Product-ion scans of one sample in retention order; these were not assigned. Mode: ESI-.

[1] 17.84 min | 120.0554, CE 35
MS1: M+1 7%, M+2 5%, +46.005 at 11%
peaks = [(61.9871,2),(65.0133,4),(65.9972,1),(72.9622,1),(79.0289,4),(93.0084,1),(93.0446,1),(94.9918,5),(105.0322,2),(120.0555,100)]

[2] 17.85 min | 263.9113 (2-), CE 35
peaks = [(215.9371,60),(224.9424,77),(225.4430,55),(237.9322,100),(238.4327,52),(250.9084,56),(250.9233,79),(251.4230,44),(259.9263,66),(263.9118,46)]

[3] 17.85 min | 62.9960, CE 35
peaks = [(60.9919,1),(62.9961,100)]

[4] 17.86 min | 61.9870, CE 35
peaks = [(60.9919,1),(61.9872,100),(61.9952,38)]

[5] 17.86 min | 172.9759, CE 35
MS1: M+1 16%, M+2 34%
peaks = [(74.9926,44),(90.9701,14),(91.0289,5),(132.0558,7),(132.9833,100),(146.0351,5),(154.9468,7),(154.9588,12),(172.9761,88)]

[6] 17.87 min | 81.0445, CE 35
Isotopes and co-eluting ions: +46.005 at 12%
peaks = [(64.0180,5),(65.0132,17),(81.0445,100)]

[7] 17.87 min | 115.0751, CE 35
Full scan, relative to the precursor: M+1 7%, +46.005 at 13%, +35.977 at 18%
peaks = [(64.0969,5),(71.0127,5),(71.0491,14),(73.0396,23),(74.9926,42),(77.8939,5),(82.8734,4),(96.0846,5),(115.0753,100)]

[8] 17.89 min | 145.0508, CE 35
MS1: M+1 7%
peaks = [(65.0133,4),(77.0132,7),(107.8776,4),(118.0399,100),(145.0510,40)]

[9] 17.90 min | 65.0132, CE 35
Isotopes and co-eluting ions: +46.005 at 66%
peaks = [(64.0055,2),(64.9690,1),(65.0133,100)]

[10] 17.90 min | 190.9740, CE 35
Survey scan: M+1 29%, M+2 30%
peaks = [(74.9926,1),(76.9901,1),(90.9701,2),(108.0555,1),(132.9833,2),(134.9807,1),(150.9585,2),(164.9385,6),(172.9631,1),(190.9742,100)]

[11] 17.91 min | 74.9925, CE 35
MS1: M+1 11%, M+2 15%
peaks = [(74.9926,100)]

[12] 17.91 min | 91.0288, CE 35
peaks = [(50.0024,24),(55.9683,3),(59.9661,5),(64.0180,5),(74.9895,42),(91.0289,100)]

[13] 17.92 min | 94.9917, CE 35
peaks = [(76.9688,100),(94.9917,31)]

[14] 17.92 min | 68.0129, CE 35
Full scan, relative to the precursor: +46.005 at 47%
peaks = [(50.0024,40),(65.9973,3),(68.0129,100)]

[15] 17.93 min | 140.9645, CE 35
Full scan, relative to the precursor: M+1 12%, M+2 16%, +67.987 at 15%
peaks = [(63.9612,4),(74.9926,100)]

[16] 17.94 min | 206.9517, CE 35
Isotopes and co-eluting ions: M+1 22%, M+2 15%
peaks = [(74.9925,1),(132.9833,7),(206.9518,100)]

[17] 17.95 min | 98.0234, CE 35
peaks = [(54.0371,2),(66.0085,3),(98.0235,100)]

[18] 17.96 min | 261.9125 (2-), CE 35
peaks = [(74.9925,26),(215.9371,19),(220.2869,24),(235.9332,50),(248.9238,23),(257.9289,100),(258.4297,43),(261.9131,67),(270.9185,44),(271.4187,20)]

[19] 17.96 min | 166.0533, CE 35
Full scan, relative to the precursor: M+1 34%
peaks = [(74.9926,5),(79.9561,54),(80.9641,2),(81.0446,4),(82.0397,3),(97.0393,3),(123.0553,3),(124.0501,7),(139.0502,2),(166.0536,100)]

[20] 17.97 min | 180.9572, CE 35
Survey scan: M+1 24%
peaks = [(74.9926,100),(140.9645,46),(158.9753,16)]

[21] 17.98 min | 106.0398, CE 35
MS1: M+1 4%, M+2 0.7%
peaks = [(64.0180,11),(65.0133,14),(106.0398,100)]

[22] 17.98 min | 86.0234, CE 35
peaks = [(51.2206,7),(66.1037,6),(66.4770,7),(66.4788,6),(66.5181,6),(72.4577,6),(75.2736,6),(80.3408,7),(83.4984,7),(86.0235,100)]

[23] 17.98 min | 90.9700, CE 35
peaks = [(50.0024,5),(58.9294,1),(59.9661,1),(60.0588,1),(64.0181,1),(74.9896,11),(75.8720,1),(90.9701,100)]

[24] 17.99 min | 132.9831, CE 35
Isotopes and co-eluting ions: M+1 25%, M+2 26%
peaks = [(65.0133,3),(67.0289,1),(74.9925,8),(91.0289,2),(92.0241,1),(92.0323,1),(93.0000,3),(106.0397,2),(132.9832,100)]

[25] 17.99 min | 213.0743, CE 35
peaks = [(63.9612,9),(64.9690,20),(92.0493,2),(93.0527,4),(136.0427,3),(141.0005,4),(142.0041,4),(147.0998,8),(149.1155,12),(213.0779,100)]

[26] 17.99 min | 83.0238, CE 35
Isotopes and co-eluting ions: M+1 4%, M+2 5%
peaks = [(65.0132,1),(65.9972,1),(68.0004,1),(83.0238,100)]

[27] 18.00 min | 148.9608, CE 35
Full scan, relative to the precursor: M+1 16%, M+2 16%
peaks = [(74.9925,59),(148.9609,100)]

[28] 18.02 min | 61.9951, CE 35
peaks = [(60.9919,1),(61.9871,100),(61.9952,38)]

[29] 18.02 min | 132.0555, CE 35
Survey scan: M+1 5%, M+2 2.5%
peaks = [(50.0024,4),(64.0180,6),(65.0132,15),(67.0289,65),(74.9926,16),(81.0446,21),(91.0289,100),(105.0446,31),(132.0557,90)]

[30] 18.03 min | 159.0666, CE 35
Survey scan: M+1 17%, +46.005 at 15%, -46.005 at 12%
peaks = [(65.0133,40),(74.9926,100),(76.9901,18),(78.9176,98),(93.0528,17),(106.0398,82),(118.0398,22),(119.0477,14),(132.0557,50),(159.0667,59)]

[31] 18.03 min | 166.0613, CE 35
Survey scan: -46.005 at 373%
peaks = [(74.9925,7),(79.9561,100),(80.9640,9),(81.0444,6),(82.0399,9),(97.0395,9),(109.0395,5),(124.0507,10),(139.0504,4)]

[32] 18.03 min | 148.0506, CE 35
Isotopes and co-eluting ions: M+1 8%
peaks = [(65.0132,6),(74.9926,100),(92.0493,5),(105.0446,5),(106.0397,9),(121.0394,5),(146.0967,5),(148.0506,28)]

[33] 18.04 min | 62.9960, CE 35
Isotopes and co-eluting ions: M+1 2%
peaks = [(60.9919,1),(62.9961,100)]

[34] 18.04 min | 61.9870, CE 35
peaks = [(60.9919,1),(61.9871,100),(61.9952,38)]

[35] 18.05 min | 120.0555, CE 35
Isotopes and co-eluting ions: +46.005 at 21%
peaks = [(61.9871,3),(65.0133,3),(79.0289,4),(80.0190,1),(93.0082,2),(93.0333,1),(94.9917,6),(104.0820,1),(105.0319,2),(120.0555,100)]

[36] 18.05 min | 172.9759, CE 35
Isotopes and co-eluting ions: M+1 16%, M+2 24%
peaks = [(65.0133,4),(74.9926,52),(90.9701,16),(119.0240,5),(132.0556,8),(132.9833,100),(146.0350,7),(154.9467,7),(154.9589,13),(172.9760,87)]

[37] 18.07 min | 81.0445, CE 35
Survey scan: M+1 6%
peaks = [(54.9133,1),(63.9287,1),(64.0180,4),(65.0133,16),(67.8871,1),(78.9577,1),(81.0446,100)]

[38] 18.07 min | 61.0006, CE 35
peaks = [(60.9919,100)]

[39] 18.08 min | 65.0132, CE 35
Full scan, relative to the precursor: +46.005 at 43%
peaks = [(63.9611,1),(64.0054,2),(64.9690,1),(65.0133,100)]

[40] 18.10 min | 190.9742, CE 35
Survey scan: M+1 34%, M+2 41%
peaks = [(74.9926,1),(90.9702,2),(108.0556,1),(132.9834,2),(134.9810,1),(150.9585,2),(164.9387,7),(172.9636,1),(190.9743,100)]

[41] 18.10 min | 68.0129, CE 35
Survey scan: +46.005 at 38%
peaks = [(50.0024,36),(65.9973,4),(68.0129,100)]

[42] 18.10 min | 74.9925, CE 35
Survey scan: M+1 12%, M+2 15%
peaks = [(74.9925,100)]

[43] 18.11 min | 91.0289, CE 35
peaks = [(50.0024,21),(59.9660,4),(64.0181,4),(74.9895,46),(91.0289,100)]

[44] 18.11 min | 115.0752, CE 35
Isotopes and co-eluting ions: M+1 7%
peaks = [(56.9952,5),(58.0285,6),(58.8944,4),(59.0125,5),(71.0490,14),(73.0395,28),(74.9925,52),(83.0272,4),(89.0133,7),(115.0752,100)]

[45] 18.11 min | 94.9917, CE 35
peaks = [(76.9688,100),(94.9918,33)]

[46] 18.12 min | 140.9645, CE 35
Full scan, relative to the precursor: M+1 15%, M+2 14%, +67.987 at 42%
peaks = [(63.9613,6),(74.9926,100)]

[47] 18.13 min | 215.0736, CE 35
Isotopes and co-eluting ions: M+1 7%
peaks = [(65.9570,11),(66.9648,22),(143.9999,4),(144.0079,5),(147.0999,7),(148.9609,21),(149.1155,13),(174.9403,5),(192.9509,4),(215.0735,100)]

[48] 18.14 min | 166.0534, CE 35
peaks = [(74.9926,3),(79.9561,49),(80.9639,4),(81.0448,3),(82.0398,3),(97.0396,5),(122.0317,2),(124.0506,6),(139.0503,3),(166.0537,100)]

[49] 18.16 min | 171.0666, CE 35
peaks = [(65.0133,47),(81.0446,14),(89.0133,26),(105.0446,26),(106.0398,7),(127.0754,7),(129.0446,13),(130.0399,22),(144.0559,44),(171.0668,100)]

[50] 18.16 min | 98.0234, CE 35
peaks = [(51.0417,2),(55.9672,2),(55.9689,2),(66.0085,4),(69.9596,2),(70.0286,4),(98.0235,100)]

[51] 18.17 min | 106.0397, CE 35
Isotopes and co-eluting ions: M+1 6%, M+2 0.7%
peaks = [(64.0180,12),(65.0133,15),(79.0289,1),(106.0399,100)]

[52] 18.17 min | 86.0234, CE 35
peaks = [(62.9651,7),(72.4793,6),(86.0235,100)]

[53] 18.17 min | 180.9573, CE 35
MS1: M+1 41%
peaks = [(74.9925,100),(140.9646,45),(158.9752,12)]

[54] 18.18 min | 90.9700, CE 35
peaks = [(50.0024,5),(63.9702,1),(64.0179,2),(71.9331,1),(73.0435,1),(74.9895,9),(90.9701,100)]

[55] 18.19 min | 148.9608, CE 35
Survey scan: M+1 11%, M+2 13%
peaks = [(74.9926,60),(148.9609,100)]

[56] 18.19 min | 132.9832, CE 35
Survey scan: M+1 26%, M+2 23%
peaks = [(65.0133,2),(67.0289,1),(74.9925,9),(82.0397,1),(91.0289,2),(92.0241,1),(92.0322,1),(93.0001,3),(106.0398,2),(132.9832,100)]

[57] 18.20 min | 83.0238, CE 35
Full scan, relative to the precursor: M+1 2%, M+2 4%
peaks = [(65.0133,2),(65.9972,1),(68.0003,1),(83.0238,100)]

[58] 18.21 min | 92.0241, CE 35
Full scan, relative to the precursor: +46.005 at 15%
peaks = [(50.0024,7),(65.0133,100),(92.0242,57)]

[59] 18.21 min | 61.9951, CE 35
peaks = [(60.9919,1),(61.9872,100),(61.9952,38)]

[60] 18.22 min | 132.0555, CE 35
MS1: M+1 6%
peaks = [(50.0024,5),(64.0180,5),(65.0132,17),(67.0289,75),(74.9926,25),(81.0446,22),(91.0289,100),(93.0001,5),(105.0446,35),(132.0556,93)]

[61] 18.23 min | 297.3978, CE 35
peaks = [(256.9468,31),(257.9283,72),(258.9266,82),(261.9131,92),(262.9122,88),(270.9181,52),(271.9303,32),(283.8955,32),(288.9578,100),(289.9592,45)]

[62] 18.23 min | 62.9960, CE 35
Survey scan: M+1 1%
peaks = [(62.9961,100)]

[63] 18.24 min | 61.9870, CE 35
peaks = [(60.9919,1),(61.9872,100),(61.9952,38)]

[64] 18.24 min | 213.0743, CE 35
peaks = [(63.9612,10),(64.9690,20),(92.0493,3),(93.0527,3),(136.0428,3),(141.0005,4),(142.0041,5),(147.0999,7),(149.1155,13),(213.0780,100)]

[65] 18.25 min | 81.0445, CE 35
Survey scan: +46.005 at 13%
peaks = [(58.9682,1),(64.0180,5),(65.0133,19),(81.0446,100)]

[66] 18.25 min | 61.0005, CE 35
peaks = [(60.9919,100)]

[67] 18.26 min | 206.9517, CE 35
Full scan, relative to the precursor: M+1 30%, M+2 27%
peaks = [(74.9926,1),(132.9833,7),(206.9518,100)]

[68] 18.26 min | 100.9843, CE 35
peaks = [(56.9946,39),(58.0286,50),(60.9919,23),(74.9925,100),(79.0183,11)]

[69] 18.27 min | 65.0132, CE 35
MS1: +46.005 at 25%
peaks = [(64.0055,3),(64.9691,1),(65.0133,100)]

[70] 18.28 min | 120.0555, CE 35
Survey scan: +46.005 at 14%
peaks = [(61.9871,1),(65.0132,4),(65.9973,2),(73.8921,1),(79.0288,4),(92.0243,1),(93.0080,2),(94.9918,5),(108.8615,1),(120.0555,100)]

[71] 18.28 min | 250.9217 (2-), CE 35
peaks = [(74.9924,39),(215.9370,46),(224.9419,100),(224.9542,32),(225.4423,42),(237.9047,53),(237.9323,93),(250.9217,33),(268.9649,68),(276.9423,90)]

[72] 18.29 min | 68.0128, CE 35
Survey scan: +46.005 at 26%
peaks = [(50.0024,37),(65.9972,3),(68.0129,100)]

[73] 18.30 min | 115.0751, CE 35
peaks = [(57.0064,4),(71.0127,6),(71.0490,18),(73.0396,18),(74.9925,41),(78.8745,4),(89.0133,6),(115.0753,100)]

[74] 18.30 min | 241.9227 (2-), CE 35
peaks = [(74.9926,64),(75.9935,16),(202.9540,13),(215.9436,39),(216.4440,14),(228.9330,70),(229.4335,47),(241.9228,100),(250.9399,20),(330.9153,15)]

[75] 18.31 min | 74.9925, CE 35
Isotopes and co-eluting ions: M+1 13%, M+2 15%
peaks = [(74.9926,100)]

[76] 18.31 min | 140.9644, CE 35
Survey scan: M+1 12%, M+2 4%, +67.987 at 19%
peaks = [(63.9612,6),(74.9925,100)]

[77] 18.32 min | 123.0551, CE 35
peaks = [(58.0287,11),(64.0179,9),(65.0133,14),(66.0085,5),(81.0446,82),(82.0286,24),(95.0124,6),(96.0442,6),(106.9204,5),(123.0552,100)]

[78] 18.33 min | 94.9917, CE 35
peaks = [(76.9688,100),(94.9917,38)]

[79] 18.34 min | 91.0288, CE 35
peaks = [(50.0024,20),(59.9661,4),(64.0180,5),(66.9012,4),(74.9896,53),(85.8855,3),(91.0289,100)]

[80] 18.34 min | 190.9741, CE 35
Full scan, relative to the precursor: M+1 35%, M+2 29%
peaks = [(74.9925,1),(90.9701,2),(108.0555,1),(132.9834,2),(134.9809,1),(150.9583,2),(164.9385,6),(190.9741,100)]

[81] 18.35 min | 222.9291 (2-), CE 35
peaks = [(74.9925,5),(90.9700,2),(148.9610,8),(156.9424,12),(196.0623,1),(209.9456,2),(222.9294,100),(224.9333,2),(235.4333,1),(266.9202,9)]

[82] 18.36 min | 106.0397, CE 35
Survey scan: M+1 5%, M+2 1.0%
peaks = [(64.0181,10),(65.0133,15),(79.0289,1),(106.0399,100)]

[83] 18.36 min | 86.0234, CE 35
peaks = [(55.2428,5),(59.3252,6),(65.5059,5),(72.2416,6),(79.1857,6),(86.0235,100)]

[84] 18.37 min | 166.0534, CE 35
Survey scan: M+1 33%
peaks = [(74.9925,2),(79.9561,51),(80.9639,2),(81.0446,3),(82.0398,3),(97.0395,5),(124.0505,6),(139.0502,3),(150.0081,2),(166.0535,100)]

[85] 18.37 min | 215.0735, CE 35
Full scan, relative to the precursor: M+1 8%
peaks = [(65.9570,11),(66.9648,23),(93.0527,4),(142.9964,5),(144.0081,5),(147.0999,9),(148.9609,23),(149.1156,14),(174.9403,5),(215.0736,100)]

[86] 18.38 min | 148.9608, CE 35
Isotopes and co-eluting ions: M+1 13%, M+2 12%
peaks = [(74.9926,57),(106.0399,3),(148.9609,100)]

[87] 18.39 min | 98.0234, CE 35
peaks = [(61.9348,2),(62.0829,2),(66.0085,5),(98.0235,100)]

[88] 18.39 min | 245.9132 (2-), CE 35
peaks = [(74.9926,74),(75.9934,26),(219.9339,40),(222.1259,23),(228.4511,22),(232.9234,100),(233.4235,39),(241.4411,39),(241.9396,44),(254.9294,26)]

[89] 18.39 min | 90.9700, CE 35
peaks = [(50.0024,7),(53.0090,1),(53.9823,1),(63.0872,1),(64.0180,2),(74.9895,9),(90.9701,100)]

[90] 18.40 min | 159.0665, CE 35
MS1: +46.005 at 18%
peaks = [(65.0133,52),(74.9926,86),(76.9900,15),(78.9176,88),(93.0526,13),(106.0398,100),(118.0399,30),(119.0477,19),(132.0557,49),(159.0667,85)]

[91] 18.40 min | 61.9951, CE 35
peaks = [(61.9871,100),(61.9952,36)]

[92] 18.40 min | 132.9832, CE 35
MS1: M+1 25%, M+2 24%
peaks = [(65.0133,3),(74.9925,9),(91.0289,3),(93.0001,3),(106.0399,2),(132.9832,100)]

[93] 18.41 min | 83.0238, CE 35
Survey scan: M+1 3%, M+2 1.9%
peaks = [(65.0133,2),(65.9972,1),(83.0238,100)]

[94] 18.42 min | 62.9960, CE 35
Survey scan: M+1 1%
peaks = [(60.9919,1),(62.9961,100)]

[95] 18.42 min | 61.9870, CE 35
peaks = [(60.9919,1),(61.9871,100),(61.9952,38)]

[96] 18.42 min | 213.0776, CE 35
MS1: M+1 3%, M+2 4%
peaks = [(63.9612,11),(64.9690,21),(92.0493,3),(93.0527,3),(136.0428,3),(141.0005,3),(142.0041,5),(147.0998,7),(149.1155,12),(213.0780,100)]

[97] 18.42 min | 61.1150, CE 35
peaks = [(60.9919,100)]

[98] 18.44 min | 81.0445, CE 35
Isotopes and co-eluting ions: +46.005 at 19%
peaks = [(64.0180,4),(65.0133,18),(78.9748,1),(79.0309,1),(81.0446,100)]

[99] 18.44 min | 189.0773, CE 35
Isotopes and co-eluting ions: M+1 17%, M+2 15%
peaks = [(74.9925,25),(90.9700,7),(106.0397,5),(132.9833,14),(147.0668,6),(148.0507,6),(148.9609,100),(149.9616,5),(174.9403,9),(189.0775,8)]

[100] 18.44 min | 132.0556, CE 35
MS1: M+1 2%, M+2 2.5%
peaks = [(64.0180,8),(65.0133,14),(67.0289,69),(74.9925,14),(81.0446,19),(91.0289,100),(105.0446,28),(132.0556,90)]

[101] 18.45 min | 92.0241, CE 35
peaks = [(50.0024,9),(65.0133,100),(92.0242,72)]

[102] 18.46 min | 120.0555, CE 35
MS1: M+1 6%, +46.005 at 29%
peaks = [(56.0264,1),(56.9321,1),(61.9870,2),(65.0132,4),(79.0288,4),(93.0080,2),(93.0445,1),(94.9917,7),(105.0321,2),(120.0555,100)]

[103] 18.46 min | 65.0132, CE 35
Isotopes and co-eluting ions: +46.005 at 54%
peaks = [(64.0055,3),(64.9691,1),(65.0133,100)]

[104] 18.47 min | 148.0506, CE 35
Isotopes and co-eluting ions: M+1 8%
peaks = [(65.0133,9),(65.9973,7),(74.9925,100),(92.0493,6),(105.0447,6),(106.0398,12),(121.0396,6),(146.0966,9),(148.0506,34)]

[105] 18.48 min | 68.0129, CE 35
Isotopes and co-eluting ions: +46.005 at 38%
peaks = [(50.0024,37),(65.9973,3),(68.0130,100)]

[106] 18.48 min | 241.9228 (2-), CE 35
peaks = [(74.9925,62),(80.7232,11),(175.9742,15),(202.9534,29),(215.9436,37),(219.9153,30),(228.9332,100),(229.4334,50),(241.9222,71),(250.9394,23)]

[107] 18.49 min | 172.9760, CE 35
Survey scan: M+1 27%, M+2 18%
peaks = [(65.0133,6),(74.9926,53),(90.9701,13),(91.0289,5),(132.0557,9),(132.9832,100),(146.0350,9),(154.9468,6),(154.9589,17),(172.9760,90)]

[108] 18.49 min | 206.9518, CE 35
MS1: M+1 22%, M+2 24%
peaks = [(74.9925,1),(132.9832,7),(206.9518,100)]

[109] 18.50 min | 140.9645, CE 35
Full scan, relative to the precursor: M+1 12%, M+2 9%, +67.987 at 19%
peaks = [(63.9612,5),(74.9926,100)]

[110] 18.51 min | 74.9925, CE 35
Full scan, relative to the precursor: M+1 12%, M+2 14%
peaks = [(74.9925,100)]

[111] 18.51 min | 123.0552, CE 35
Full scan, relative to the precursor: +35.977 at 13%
peaks = [(58.0286,16),(64.0180,12),(65.0133,16),(66.0084,5),(79.0290,5),(81.0446,91),(82.0285,28),(95.0602,7),(96.0442,9),(123.0553,100)]

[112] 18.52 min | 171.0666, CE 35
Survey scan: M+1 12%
peaks = [(65.0133,46),(81.0446,8),(89.0133,25),(105.0446,26),(106.0398,9),(129.0447,10),(130.0401,19),(144.0557,44),(148.9606,6),(171.0668,100)]

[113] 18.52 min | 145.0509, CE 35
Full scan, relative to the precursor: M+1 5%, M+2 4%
peaks = [(65.0133,8),(77.0132,14),(100.9246,4),(118.0399,100),(145.0511,48)]

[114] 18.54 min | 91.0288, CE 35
peaks = [(50.0024,23),(55.9480,2),(64.0055,2),(64.0180,3),(65.0133,3),(74.9895,33),(77.0400,2),(86.9851,2),(91.0289,100)]

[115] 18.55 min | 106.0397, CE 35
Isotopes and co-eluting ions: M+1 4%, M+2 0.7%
peaks = [(64.0180,12),(65.0133,16),(106.0398,100)]

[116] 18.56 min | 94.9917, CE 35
peaks = [(76.9688,100),(94.9918,37)]

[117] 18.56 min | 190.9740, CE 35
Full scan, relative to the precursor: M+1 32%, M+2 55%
peaks = [(74.9925,1),(90.9701,2),(132.9833,1),(134.9812,1),(150.9585,3),(164.9385,6),(172.9635,1),(190.9742,100)]

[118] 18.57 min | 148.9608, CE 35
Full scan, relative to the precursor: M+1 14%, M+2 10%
peaks = [(74.9926,60),(106.0398,3),(148.9609,100)]

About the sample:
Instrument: Q Exactive
Time: 0 hours
Method: HILIC negative mode DDA
Setting: Puget Sound seawater, 8 m depth, summer
Treatment: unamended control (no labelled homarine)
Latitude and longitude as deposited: 48.15 N, 123.01 W
Material: marine particulate matter on filter
Study: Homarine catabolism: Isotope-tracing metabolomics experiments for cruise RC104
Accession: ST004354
